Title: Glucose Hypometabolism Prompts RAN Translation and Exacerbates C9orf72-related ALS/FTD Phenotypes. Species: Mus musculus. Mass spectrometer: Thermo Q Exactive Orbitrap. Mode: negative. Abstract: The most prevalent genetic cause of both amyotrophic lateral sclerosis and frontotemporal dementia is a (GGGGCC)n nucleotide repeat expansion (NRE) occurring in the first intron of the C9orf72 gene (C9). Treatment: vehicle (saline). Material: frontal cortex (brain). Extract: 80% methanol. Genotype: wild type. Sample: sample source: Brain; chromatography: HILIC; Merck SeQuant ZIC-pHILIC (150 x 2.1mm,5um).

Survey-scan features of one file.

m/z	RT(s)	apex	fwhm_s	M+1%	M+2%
663.131	676	1.4e5	8	-	-
73.029	676	1.4e5	14	-	-
438.022	676	1.2e5	14	-	-
257.028	676	1.2e5	11	-	-
154.062	676	8.2e4	14	-	-
173.045	676	8.1e4	14	-	-
156.005	676	7.7e4	9	-	-
221.066	676	6.5e4	11	-	-
372.030	676	4.3e4	8	-	-
254.998	676	3.9e4	5	-	-
98.025	677	2.4e5	56	-	-
487.099	677	2.4e5	9	-	-
386.065	677	1.6e5	19	-	-
321.087	677	1.3e5	22	-	-
359.024	677	7.8e4	8	-	-
300.039	677	7.2e4	16	-	-
100.040	677	6.7e4	14	-	-
478.131	677	6.4e4	7	-	-
542.073	677	6.3e4	7	-	-
378.103	677	3.0e4	6	-	-
238.020	678	1.5e5	15	-	-
128.040	678	1.2e5	6	-	-
366.039	678	1.1e5	8	-	-
161.064	678	1.0e5	7	-	-
234.033	678	7.6e4	4	-	-
115.076	678	2.4e4	9	-	-
766.107	679	3.2e5	13	36	-
393.047	679	3.1e5	11	-	-
132.022	679	2.2e5	12	-	-
265.020	679	9.7e4	14	-	-
131.091	679	6.3e4	7	-	-
330.044	680	3.2e5	7	-	-
142.051	680	2.3e5	36	-	-
429.057	680	1.0e5	13	-	-
355.979	680	8.6e4	5	-	-
392.051	680	7.6e4	9	-	-
135.045	680	6.4e4	33	-	-
305.044	680	6.3e4	8	-	-
301.065	682	2.4e5	11	-	-
391.032	682	1.6e5	13	-	-
620.137	682	8.8e4	6	-	-
442.972	682	6.8e4	9	-	-
463.049	682	6.7e4	7	-	-
387.067	682	2.9e4	9	-	-
557.079	682	2.2e4	9	-	-
214.033	683	3.0e5	12	-	-
131.823	683	1.0e5	12	-	-
137.035	683	9.6e4	35	-	-
306.047	683	7.7e4	9	-	-
316.048	683	7.5e4	7	-	-
441.051	683	6.9e4	9	-	-
152.035	683	6.8e4	39	-	-
442.055	683	6.7e4	6	-	-
113.035	683	5.7e4	5	-	-
166.050	683	5.6e4	29	-	-
151.061	683	5.1e4	22	-	-
324.057	684	3.4e5	14	-	-
295.002	684	2.0e5	7	-	-
122.025	684	1.7e5	15	-	-
154.012	684	1.6e5	9	-	-
310.963	684	1.2e5	8	-	-
440.051	684	1.1e5	7	-	-
303.023	684	9.1e4	5	-	-
144.030	684	7.6e4	33	-	-
267.072	684	6.8e4	13	-	-
119.025	684	5.9e4	13	-	-
127.040	684	5.8e4	29	-	-
343.117	684	3.4e4	8	-	-
127.897	684	2.9e4	11	-	-
95.025	684	2.8e4	6	-	-
461.096	684	2.7e4	7	-	-
239.172	685	1.6e5	13	-	-
265.067	685	1.3e5	7	-	-
372.980	685	1.1e5	11	-	-
230.007	685	9.2e4	7	-	-
96.009	685	9.1e4	30	-	-
421.023	685	7.6e4	5	-	-
131.071	685	5.9e4	14	-	-
158.046	685	5.7e4	7	-	-
442.069	685	5.2e4	6	-	-
285.979	685	3.4e4	7	-	-
101.026	685	2.9e4	12	-	-
321.022	685	2.3e4	6	-	-
302.099	686	3.0e5	9	-	-
266.004	686	2.9e5	8	-	-
346.983	686	2.8e5	9	-	-
231.135	686	2.5e5	9	-	-
418.068	686	2.5e5	9	-	-
394.098	686	1.5e5	11	-	-
386.096	686	1.2e5	7	-	-
299.034	686	8.3e4	7	-	-
344.968	686	7.1e4	9	-	-
192.988	686	6.7e4	9	-	-
275.088	686	6.6e4	6	-	-
372.059	686	3.2e4	6	-	-
238.572	686	2.4e4	9	-	-
132.037	687	3.4e5	11	-	-
266.939	687	3.2e5	8	-	-
90.028	687	2.5e5	369	-	-
190.951	687	1.6e5	6	-	-
247.049	687	1.4e5	15	-	-
390.070	687	1.3e5	9	-	-
229.083	687	1.2e5	12	-	-
216.013	687	1.0e5	6	-	-
230.067	687	8.0e4	8	-	-
333.004	687	7.4e4	5	-	-
189.962	687	6.7e4	7	-	-
342.911	687	5.8e4	5	-	-
271.105	687	5.2e4	7	-	-
220.028	687	2.6e4	7	-	-
124.007	689	3.0e5	16	-	-
395.063	689	2.8e5	9	-	-
259.056	689	1.7e5	8	-	-
125.024	689	1.6e5	13	-	-
221.024	689	1.4e5	36	-	-
580.121	689	1.1e5	6	-	-
283.029	689	8.6e4	14	-	-
308.098	689	8.2e4	11	-	-
132.041	689	7.2e4	12	-	-
163.024	689	6.9e4	20	-	-
132.239	689	6.5e4	9	-	-
157.087	689	6.1e4	7	-	-
304.060	689	6.1e4	19	-	-
555.153	689	5.9e4	5	-	-
206.030	689	5.8e4	20	-	-
380.989	689	5.7e4	8	-	-
162.041	689	5.7e4	13	-	-
118.023	689	5.6e4	18	-	-
272.088	689	5.5e4	9	-	-
103.003	689	5.4e4	18	-	-
294.993	689	3.0e4	16	-	-
286.060	689	2.7e4	7	-	-
252.004	690	3.5e5	7	-	-
366.108	690	1.9e5	9	-	-
295.031	690	1.7e5	8	-	-
269.088	690	1.3e5	16	-	-
203.067	690	1.2e5	8	-	-
341.051	690	1.2e5	9	-	-
312.093	690	1.1e5	7	-	-
407.094	690	1.0e5	7	-	-
83.014	690	8.9e4	13	-	-
394.067	690	8.9e4	6	-	-
151.040	690	7.6e4	29	-	-
261.059	690	7.3e4	8	-	-
222.062	690	6.1e4	6	-	-
171.102	690	4.7e4	20	-	-
139.007	690	4.1e4	20	-	-
396.082	691	1.2e5	7	-	-
378.072	691	1.0e5	14	-	-
415.005	691	7.5e4	5	-	-
230.022	691	5.5e4	14	-	-
239.100	691	5.4e4	8	-	-
326.109	691	5.2e4	6	-	-
551.123	691	4.5e4	9	-	-
277.033	691	2.5e4	6	-	-
140.035	692	9.0e4	29	-	-
193.023	692	8.2e4	17	-	-
173.056	692	8.2e4	20	-	-
239.017	692	8.1e4	11	-	-
338.073	692	8.1e4	4	-	-
316.043	692	7.8e4	6	-	-
138.982	692	7.2e4	14	-	-
179.117	692	7.1e4	15	-	-
136.040	692	6.4e4	20	-	-
585.050	692	6.1e4	10	-	-
166.054	692	5.5e4	23	-	-
361.007	692	5.3e4	18	-	-
217.082	692	5.0e4	6	-	-
247.093	692	4.4e4	5	-	-
208.018	692	4.2e4	17	-	-
254.078	692	2.9e4	7	-	-
120.038	693	2.6e5	480	-	-
287.064	693	2.0e5	10	-	-
444.031	693	2.0e5	11	-	-
207.051	693	1.8e5	94	-	-
142.020	693	1.1e5	31	-	-
189.053	693	8.4e4	8	-	-
159.030	693	7.2e4	22	-	-
91.028	693	5.8e4	16	-	-
147.946	693	4.9e4	16	-	-
125.047	693	4.9e4	31	-	-
150.002	693	3.5e4	18	-	-
116.035	695	3.3e5	234	-	-
217.989	695	2.7e5	12	-	-
270.101	695	1.8e5	31	-	-
141.009	695	1.6e5	12	-	-
219.978	695	1.5e5	8	-	-
237.988	695	1.2e5	12	-	-
380.083	695	1.1e5	11	-	-
447.095	695	1.1e5	13	-	-
704.087	695	9.3e4	7	-	-
340.997	695	6.8e4	12	-	-
156.912	695	6.3e4	26	-	-
128.030	695	6.2e4	8	-	-
233.041	695	4.9e4	13	-	-
232.979	695	4.6e4	29	-	-
201.040	695	3.7e4	13	-	-
130.999	695	3.6e4	22	-	-
142.016	696	3.6e5	11	-	-
275.125	696	2.3e5	8	-	-
